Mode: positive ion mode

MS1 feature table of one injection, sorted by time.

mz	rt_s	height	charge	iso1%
653.675	1026	6.1e1	-	-
146.985	1026	5.4e1	-	-
111.022	1026	2.3e1	-	-
584.573	1027	8.0e1	-	-
569.575	1027	7.0e1	-	-
399.316	1027	6.9e1	-	-
906.825	1027	5.2e1	-	-
802.798	1027	5.0e1	-	-
649.641	1027	8.7e1	-	-
537.525	1027	7.7e1	-	-
687.667	1027	5.9e1	-	-
503.424	1027	2.7e1	-	-
716.707	1028	6.3e1	-	-
754.398	1028	3.2e1	-	-
464.424	1028	2.6e1	-	-
647.639	1029	8.7e1	-	-
605.900	1029	5.0e1	-	-
673.898	1029	4.4e1	-	-
482.469	1030	6.3e1	-	-
746.759	1030	4.1e1	-	-
499.504	1031	3.1e1	-	-
519.435	1031	2.8e1	-	-
561.516	1031	6.7e1	-	-
809.821	1031	3.3e1	-	-
577.552	1032	8.6e1	-	-
653.647	1032	6.8e1	-	-
684.609	1032	5.5e1	-	-
515.422	1033	2.8e1	-	-
542.566	1033	6.4e1	-	-
679.681	1033	5.6e1	-	-
103.959	1034	3.0e1	-	-
555.558	1034	6.8e1	-	-
563.536	1035	8.3e1	-	-
506.472	1035	7.8e1	-	-
561.506	1035	7.3e1	-	-
498.509	1036	8.2e1	-	-
645.579	1036	4.7e1	-	-
505.440	1036	3.4e1	-	-
629.597	1036	5.0e1	-	-
355.289	1037	6.2e1	-	-
